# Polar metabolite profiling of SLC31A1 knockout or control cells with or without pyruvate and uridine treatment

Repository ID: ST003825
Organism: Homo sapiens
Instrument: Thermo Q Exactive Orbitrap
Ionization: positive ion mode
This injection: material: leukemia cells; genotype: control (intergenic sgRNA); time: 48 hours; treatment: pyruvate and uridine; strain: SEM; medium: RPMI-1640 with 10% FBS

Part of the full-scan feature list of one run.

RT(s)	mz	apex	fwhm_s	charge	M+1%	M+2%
471	276.071	8.2e5	40	1	12	-
471	167.045	7.9e5	13	-	-	-
471	137.034	6.7e5	10	-	-	-
471	243.047	6.2e5	15	-	-	-
472	214.071	2.1e6	15	1	9	-
472	247.092	1.2e6	36	-	-	-
472	198.089	5.7e5	13	-	-	-
474	166.053	3.8e6	9	1	5	5
475	74.096	1.0e6	39	-	-	-
475	172.067	5.7e5	13	-	-	-
477	232.081	3.7e6	30	1	10	-
477	323.011	1.2e6	15	1	8	8
477	215.055	8.7e5	27	1	11	-
477	472.109	5.3e5	10	1	19	-
477	303.048	5.1e5	10	1	14	-
477	298.093	4.7e5	10	-	-	-
480	247.057	3.2e6	12	1	6	3
480	438.099	7.8e5	10	1	14	-
481	192.050	6.0e7	22	1	7	1
481	212.095	2.5e6	87	1	7	6
481	713.061	2.1e6	10	-	-	-
481	715.058	1.7e6	9	-	-	-
481	711.064	1.6e6	10	1	5	-
481	236.076	1.4e6	13	1	11	8
481	397.072	1.1e6	18	1	17	-
481	217.082	1.1e6	13	1	7	-
481	717.055	9.8e5	10	-	-	-
481	202.035	9.4e5	10	-	-	-
481	357.080	9.3e5	19	1	19	-
481	709.067	9.1e5	10	-	-	-
481	155.045	8.2e5	25	-	-	-
481	269.039	6.6e5	12	-	-	-
481	338.049	6.3e5	9	-	-	-
481	130.050	5.7e5	31	-	-	-
481	173.056	5.3e5	73	-	-	-
481	392.117	5.1e5	27	1	13	-
481	340.045	4.6e5	10	-	-	-
481	719.052	4.5e5	9	-	-	-
481	167.034	4.2e5	27	-	-	-
483	174.040	1.0e6	27	1	7	-
483	171.113	5.8e5	257	-	-	-
484	235.092	7.2e5	15	1	10	-
484	220.081	6.6e5	63	-	-	-
484	164.055	4.1e5	61	-	-	-
486	250.092	4.9e6	51	1	10	-
486	294.081	1.6e6	37	1	11	-
487	319.076	1.1e6	13	1	14	-
487	166.071	4.9e5	42	-	-	-
492	277.102	6.2e5	20	1	12	-
495	291.068	5.1e5	17	-	-	-
495	332.074	4.1e5	11	-	-	-
496	231.097	1.5e6	20	1	8	-
496	302.097	4.1e5	17	-	-	-
498	219.097	3.2e6	17	1	9	-
498	204.086	8.9e5	33	1	10	-
499	178.071	5.5e5	17	-	-	-
501	266.087	6.6e5	37	-	-	-
502	415.083	8.0e5	14	1	16	-
504	233.076	2.3e6	12	1	8	-
505	120.065	1.0e7	12	1	5	1
505	74.060	8.5e5	12	-	-	-
505	215.066	5.6e5	15	-	-	-
507	125.076	3.3e6	13	-	-	-
507	192.086	2.0e6	16	1	8	-
510	86.060	1.6e6	7	-	-	-
510	293.086	4.4e5	33	-	-	-
511	132.065	7.7e7	13	1	6	1
511	156.077	9.6e6	18	1	7	1
511	118.079	1.5e6	19	-	-	-
511	139.123	7.4e5	198	1	12	-
511	164.084	6.5e5	16	-	-	-
511	355.067	4.7e5	13	1	16	-
513	165.088	1.5e7	21	-	-	-
513	114.055	4.8e5	13	-	-	-
514	441.161	1.7e7	12	1	19	3
516	132.076	1.1e7	15	1	4	-
516	94.062	8.8e5	6	-	-	-
516	124.999	5.1e5	7	-	-	-
519	280.091	4.9e5	9	-	-	-
520	90.055	8.3e6	9	1	4	-
522	258.109	1.1e8	15	1	9	1
522	104.107	6.1e6	19	1	6	-
522	94.062	1.3e6	9	-	-	-
522	184.073	8.2e5	16	-	-	-
522	124.999	6.2e5	6	-	-	-
522	430.107	5.2e5	19	1	23	-
522	250.111	4.7e5	50	-	-	-
522	129.066	4.1e5	16	-	-	-
523	268.102	7.0e5	43	1	14	-
525	293.097	3.8e6	27	1	11	3
525	345.055	1.1e6	12	1	14	-
525	323.093	9.8e5	12	-	-	-
525	167.048	7.5e5	13	-	-	-
525	322.075	6.7e5	18	-	-	-
525	357.080	5.4e5	15	-	-	-
525	232.042	4.3e5	16	-	-	-
526	126.022	1.6e7	13	1	2	4
526	251.036	7.3e5	10	-	-	-
526	248.076	4.6e5	22	-	-	-
527	334.089	2.8e6	36	1	12	91
527	174.039	9.9e5	15	-	-	-
527	166.071	6.9e5	19	-	-	-
527	204.043	4.3e5	22	-	-	-
529	110.027	1.7e6	7	-	-	-
529	360.059	1.1e6	22	-	-	-
529	278.086	8.1e5	21	1	13	-
529	210.061	8.0e5	34	-	-	-
529	368.080	6.8e5	15	-	-	-
529	382.041	5.2e5	18	-	-	-
529	377.085	4.8e5	19	-	-	-
530	170.057	2.0e7	6	1	5	-
530	361.056	4.7e6	21	1	14	3
530	266.087	3.5e6	12	1	9	-
530	378.082	1.9e6	21	1	21	-
530	194.066	9.1e5	16	-	-	-
530	236.076	5.6e5	12	-	-	-
532	348.069	8.0e7	10	1	10	2
532	333.085	2.4e7	36	-	-	-
532	136.061	4.9e6	10	1	4	-
532	177.039	3.8e6	18	1	6	-
532	383.037	1.9e6	19	1	18	-
532	232.081	1.5e6	13	1	8	13
532	265.103	9.1e5	36	1	14	-
532	426.046	7.4e5	12	1	19	-
532	97.028	6.3e5	10	-	-	-
532	141.018	6.0e5	18	-	-	-
532	532.088	5.6e5	13	1	27	-
532	129.018	5.6e5	18	-	-	-
532	291.082	4.3e5	25	-	-	-
533	131.053	3.6e6	6	-	-	-
533	233.076	2.6e6	12	1	7	-
533	110.027	1.7e6	9	-	-	-
533	335.081	9.6e5	38	-	-	-
533	209.077	7.0e5	13	-	-	-
533	276.070	6.6e5	37	-	-	-
533	130.044	5.0e5	6	-	-	-
535	171.076	8.2e6	6	-	-	-
535	146.092	5.5e5	16	-	-	-
535	130.088	4.2e5	15	-	-	-
536	130.046	7.1e5	7	-	-	-
538	84.044	6.2e6	13	-	-	-
539	130.050	1.7e8	13	1	0	1
539	147.076	1.2e8	13	1	0	1
539	131.053	9.9e6	12	1	11	-
539	148.080	7.2e6	13	1	2	-
539	101.071	1.7e6	13	1	4	-
539	83.060	1.1e6	25	-	-	-
539	172.079	7.9e5	13	-	-	-
539	433.093	6.0e5	33	-	-	-
539	375.039	4.2e5	25	-	-	-
541	664.113	5.0e6	10	1	25	6
541	342.101	7.8e5	19	-	-	-
542	74.096	1.2e6	33	-	-	-
542	116.034	1.1e6	6	-	-	-
544	133.061	3.9e7	12	1	5	1
544	393.101	4.0e6	19	1	18	5
544	87.055	2.5e6	7	-	-	-
544	493.110	8.6e5	13	1	15	-
545	249.108	4.4e6	50	-	-	-
545	263.087	2.9e6	13	1	9	-
545	415.083	6.2e5	22	1	16	-
545	525.156	4.6e5	10	1	24	-
547	239.066	4.6e5	19	-	-	-
548	347.070	3.2e6	22	-	-	-
548	191.066	1.7e6	16	1	7	-
548	188.055	5.3e5	15	-	-	-
550	90.055	1.9e6	21	1	3	-
550	257.076	1.7e6	19	1	13	-
550	329.060	6.9e5	24	1	15	-
553	294.081	3.5e6	10	1	11	-
553	224.076	8.1e5	9	-	-	-
553	248.124	4.6e5	21	-	-	-
554	104.070	4.1e6	13	1	5	-
554	106.050	1.6e6	6	-	-	-
554	302.097	9.7e5	19	1	9	-
554	86.060	6.0e5	13	-	-	-
554	87.044	5.3e5	12	-	-	-
556	162.076	1.6e6	9	1	7	-
557	148.060	5.6e7	6	1	4	-
557	185.092	9.1e5	24	-	-	-
557	180.086	5.7e5	19	-	-	-
559	118.086	9.1e5	27	-	-	-
559	508.109	4.7e5	12	1	28	-
560	102.055	4.9e6	7	1	5	-
560	148.053	6.5e5	12	-	-	-
560	355.067	4.8e5	15	-	-	-
562	131.034	7.0e5	12	-	-	-
562	76.039	5.6e5	9	-	-	-
562	558.163	5.4e5	12	1	23	-
562	540.156	5.1e5	10	1	22	-
563	148.060	1.4e8	10	1	6	1
563	130.050	8.9e7	10	1	5	-
563	84.044	8.8e6	13	1	4	-
563	171.076	6.4e6	12	-	-	-
563	154.074	3.6e6	10	-	-	-
563	136.064	9.7e5	10	-	-	-
563	149.057	6.6e5	10	-	-	-
563	110.057	4.6e5	15	-	-	-
565	584.143	2.3e6	12	1	26	6
565	74.096	1.4e6	24	-	-	-
565	459.070	9.1e5	31	1	18	-
566	216.063	1.7e6	12	1	6	-
566	437.090	7.9e5	31	-	-	-
567	454.118	7.5e5	19	1	24	-
569	419.080	2.1e6	15	1	16	4
569	184.084	1.8e6	18	-	-	-
569	156.042	5.1e5	16	-	-	-
570	339.106	8.4e5	10	-	-	-
570	184.059	5.1e5	18	-	-	-
570	86.096	4.2e5	7	-	-	-
572	367.137	1.6e7	10	1	11	2
572	242.126	4.8e5	10	-	-	-
573	184.073	4.1e8	18	1	6	1
573	262.050	5.6e6	19	1	4	4
573	125.000	2.7e6	16	-	-	-
573	206.055	1.7e6	16	1	6	-
573	185.070	1.4e6	16	-	-	-
573	74.096	1.3e6	10	-	-	-
573	98.984	7.7e5	18	-	-	-
575	508.071	3.6e6	15	1	15	7
575	688.128	3.3e6	13	1	32	14
575	399.142	2.6e6	18	1	19	6
575	134.045	1.1e6	13	-	-	-
575	139.055	5.5e5	13	-	-	-
575	398.080	5.1e5	9	-	-	-
575	166.026	4.7e5	16	-	-	-
575	691.131	4.6e5	12	1	26	-
576	176.103	8.9e5	16	-	-	-
576	159.076	7.1e5	16	-	-	-
578	505.069	3.0e7	15	1	19	8
578	184.005	1.0e6	12	-	-	-
578	184.089	4.3e5	13	-	-	-
579	477.079	3.2e6	19	1	20	4
579	131.118	2.1e6	10	1	9	-
579	527.051	5.7e5	16	1	33	-
581	321.091	1.7e6	18	-	-	-
581	184.142	5.0e5	19	-	-	-
582	74.096	1.3e6	6	-	-	-
582	114.091	4.3e5	30	-	-	-
585	131.118	1.8e6	15	-	-	-
585	136.061	6.3e5	7	-	-	-
587	250.092	4.0e6	12	1	11	-
587	320.060	1.1e6	21	1	16	-
587	294.081	6.0e5	21	1	12	-
588	210.061	9.4e5	27	1	12	-
588	104.107	5.5e5	57	-	-	-
588	611.097	5.2e5	13	1	24	-
588	184.137	4.1e5	25	-	-	-
590	74.096	1.2e6	9	-	-	-
590	192.050	7.4e5	42	-	-	-
590	139.123	6.9e5	213	-	-	-
591	428.034	2.1e7	15	1	11	3
591	120.065	1.0e6	15	-	-	-
591	855.057	7.3e5	12	1	29	-
593	166.071	6.1e7	16	1	6	1
593	230.065	7.5e6	18	1	10	2
593	325.042	1.4e6	12	1	10	-
593	102.055	1.3e6	32	-	-	-
593	450.017	6.9e5	28	1	17	-
593	491.031	5.0e5	16	1	22	-
594	136.061	1.6e6	30	-	-	-
594	320.107	1.5e6	13	1	12	-
596	608.087	5.4e6	13	1	19	6
596	204.086	1.6e6	15	1	12	-
596	138.055	8.6e5	16	1	9	-
596	625.110	8.0e5	13	1	24	-
597	630.066	4.3e5	16	1	21	-
599	293.097	4.0e6	30	1	12	2
600	360.112	1.1e6	26	1	13	-
603	275.087	2.1e6	18	1	9	-
603	165.087	1.0e6	15	-	-	-
603	278.086	9.7e5	33	1	9	-
603	83.060	6.8e5	187	-	-	-
603	260.076	4.7e5	27	-	-	-
605	231.097	8.4e5	15	1	9	-
608	365.067	7.8e5	21	1	9	-
608	291.082	5.4e5	15	1	13	-
608	248.076	5.2e5	17	1	10	-
611	277.139	5.9e5	9	1	13	-
621	324.058	8.9e5	12	1	11	-
626	347.071	1.0e6	32	-	-	-
630	347.057	4.2e5	18	-	-	-
634	342.101	1.0e6	18	1	10	-
635	340.086	1.4e6	17	1	11	-
635	393.101	1.0e6	20	1	14	-
637	249.060	4.9e5	14	1	12	-
638	442.062	5.1e5	18	1	12	-
640	226.056	9.3e5	17	1	4	7
640	231.011	7.3e5	14	1	7	-
643	335.058	4.2e5	14	-	-	-
644	365.081	3.5e6	26	1	14	2
644	210.061	2.7e6	14	1	7	2
646	584.087	1.7e6	14	1	17	5
647	382.077	8.5e5	24	1	12	-
650	405.008	5.9e6	17	1	10	3
650	422.035	5.4e6	15	1	10	3
650	426.989	7.6e5	17	1	11	-
655	291.129	6.8e5	12	1	10	-
656	364.064	1.3e6	14	-	-	-
659	470.113	6.7e5	15	1	18	-
664	360.113	1.6e6	14	1	12	10
664	365.068	8.5e5	15	-	-	-
664	307.065	7.6e5	14	1	11	-
665	305.097	1.1e6	12	1	12	-
669	277.102	4.8e5	12	1	13	-
673	404.024	3.2e6	17	1	10	3
682	364.098	1.3e6	14	1	11	-
685	164.067	1.1e6	18	1	4	15
685	184.108	9.7e5	87	1	9	-
685	195.025	6.4e5	14	-	-	-
687	123.040	6.6e5	18	1	12	17
688	366.065	8.9e5	15	1	12	-
688	307.076	7.9e5	12	1	12	-
692	428.082	4.4e5	20	1	13	-
693	322.076	1.0e6	14	1	12	-
702	201.039	6.8e5	17	1	10	-
705	364.098	1.0e6	14	1	13	-
708	444.030	2.4e6	17	1	11	2
710	307.076	5.3e5	14	1	12	-
716	361.039	8.2e5	20	1	15	-
718	378.065	5.6e5	18	1	14	-
727	400.087	8.5e5	14	1	12	-
728	480.097	5.3e5	17	1	19	-
733	402.086	5.3e5	15	1	14	-
750	133.097	5.3e5	22	1	7	-
762	366.065	8.7e5	15	1	16	3
762	371.020	4.5e5	17	1	13	-
781	101.071	1.3e6	59	-	-	-
801	322.076	6.1e6	12	1	13	2
801	344.057	3.7e6	14	1	11	2
801	367.133	8.7e5	12	1	15	3
801	304.065	5.8e5	12	1	11	-
801	360.032	5.6e5	14	-	-	-
801	665.126	5.4e5	9	1	26	8
802	139.123	5.7e5	48	-	-	-
810	155.127	1.4e6	8	-	-	-
810	137.103	6.2e5	8	-	-	-
816	130.086	5.1e5	22	1	7	-
818	155.127	1.8e6	12	-	-	-
818	137.103	9.0e5	15	-	-	-
835	101.071	6.6e5	17	-	-	-
846	139.123	6.1e5	74	-	-	-
846	197.101	4.4e5	22	1	6	-
847	176.116	5.4e5	23	1	7	-
849	175.119	3.6e7	23	1	7	-
849	185.127	1.2e7	23	-	-	-
849	184.124	5.7e5	22	-	-	-
849	158.092	4.4e5	23	1	8	-
850	171.149	7.6e5	71	-	-	-
861	74.096	1.5e6	468	-	-	-
922	139.123	5.0e5	96	-	-	-
942	171.149	7.3e5	22	-	-	-
968	171.149	7.3e5	45	-	-	-
970	176.103	4.3e5	11	-	-	-
979	176.103	5.8e5	17	1	6	-
995	171.149	7.2e5	37	-	-	-
1012	164.103	5.0e5	50	1	6	-
1012	139.123	4.3e5	8	-	-	-
1015	128.953	5.8e5	37	-	-	-
1021	139.123	4.6e5	64	-	-	-
1027	165.087	3.1e6	12	-	-	-
1033	165.087	3.9e6	6	1	5	1
1038	165.087	3.8e6	9	-	-	-
1060	130.957	1.0e6	6	-	-	-
1066	128.948	2.1e6	12	-	-	-
1066	128.957	2.0e6	23	-	-	-
1066	74.096	1.3e6	15	-	-	-
1066	128.946	6.4e5	22	-	-	-
1066	234.927	5.4e5	25	-	-	-
1067	128.945	4.5e5	13	-	-	-
1068	274.935	1.4e6	32	-	-	-
1068	128.992	1.1e6	18	-	-	-
1068	698.759	1.0e6	20	-	-	-
1068	717.827	4.4e5	26	-	-	-
1068	422.884	4.3e5	22	-	-	-
1068	541.819	4.2e5	19	-	-	-
1070	235.921	2.5e6	31	-	-	-
1070	128.958	2.3e6	29	-	-	-
1070	128.949	1.8e6	23	-	-	-
1070	128.914	1.3e6	18	-	-	-
1070	381.876	1.3e6	26	-	-	-
1070	844.766	1.1e6	22	-	-	-
1070	826.734	1.0e6	20	-	-	-
1070	665.817	8.0e5	18	-	-	-
1070	234.930	7.2e5	29	-	-	-
1070	234.908	6.5e5	29	-	-	-
1070	487.841	6.3e5	22	-	-	-
1070	917.762	5.8e5	20	-	-	-
1070	442.899	5.7e5	23	-	-	-
1070	274.898	5.7e5	29	-	-	-
1070	605.791	5.2e5	16	-	-	-
1070	656.798	4.5e5	18	-	-	-
1070	487.867	4.4e5	25	-	-	-
1071	380.898	5.0e6	28	1	5	-
1071	212.936	3.2e6	29	-	-	-
1071	128.948	2.3e6	19	-	-	-
1071	884.787	2.3e6	25	-	-	-
1071	358.891	1.7e6	26	-	-	-
1071	804.752	1.4e6	22	-	-	-
1071	236.922	1.4e6	31	-	-	-
